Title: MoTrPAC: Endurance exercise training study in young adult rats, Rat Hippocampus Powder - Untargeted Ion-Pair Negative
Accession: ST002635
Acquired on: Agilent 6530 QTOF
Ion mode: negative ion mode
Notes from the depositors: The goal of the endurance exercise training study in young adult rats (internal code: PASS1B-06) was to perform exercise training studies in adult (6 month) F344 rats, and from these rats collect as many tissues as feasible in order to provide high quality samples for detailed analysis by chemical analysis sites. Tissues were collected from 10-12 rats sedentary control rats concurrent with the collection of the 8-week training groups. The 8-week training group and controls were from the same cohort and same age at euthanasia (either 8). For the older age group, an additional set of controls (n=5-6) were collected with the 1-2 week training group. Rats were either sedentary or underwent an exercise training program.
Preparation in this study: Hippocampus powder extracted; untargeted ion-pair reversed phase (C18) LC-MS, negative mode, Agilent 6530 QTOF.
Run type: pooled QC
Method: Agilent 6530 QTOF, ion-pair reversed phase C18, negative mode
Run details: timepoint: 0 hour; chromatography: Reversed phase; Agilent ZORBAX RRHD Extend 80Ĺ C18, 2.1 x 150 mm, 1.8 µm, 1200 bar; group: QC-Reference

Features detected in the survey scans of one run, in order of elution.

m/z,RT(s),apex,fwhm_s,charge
1054.229,1018,9.2e2,7,-
740.515,1018,6.1e2,12,-
463.290,1019,9.8e2,4,-
431.226,1020,1.5e3,9,-
959.630,1020,9.4e2,15,-
429.255,1020,9.3e2,14,-
821.502,1020,9.1e2,24,-
1068.797,1020,7.5e2,5,-
465.176,1021,2.5e3,9,-
620.201,1021,2.0e3,9,-
510.255,1021,2.0e3,9,-
255.233,1021,1.7e3,7,-
507.280,1021,1.7e3,13,1
759.475,1021,1.7e3,7,-
538.201,1021,1.3e3,11,-
1065.824,1021,1.3e3,10,1
732.534,1021,1.2e3,5,-
1015.817,1021,1.2e3,14,1
467.172,1021,1.1e3,10,-
623.575,1021,1.1e3,6,-
1043.854,1021,1.1e3,7,-
1064.826,1021,9.1e2,11,-
931.531,1021,9.0e2,11,-
1026.916,1021,8.4e2,8,-
1025.911,1021,7.8e2,9,-
926.849,1021,6.7e2,9,-
652.503,1022,2.4e3,8,1
873.776,1022,2.3e3,7,1
977.774,1022,2.1e3,6,1
734.509,1022,1.8e3,8,1
1014.839,1022,1.8e3,11,-
611.275,1022,1.7e3,9,-
980.747,1022,1.2e3,6,-
955.779,1022,1.2e3,4,-
359.296,1022,8.0e2,7,-
539.503,1022,7.5e2,12,-
957.549,1022,7.3e2,27,-
693.280,1022,7.3e2,6,-
1070.805,1022,7.2e2,8,-
1017.595,1022,6.8e2,14,-
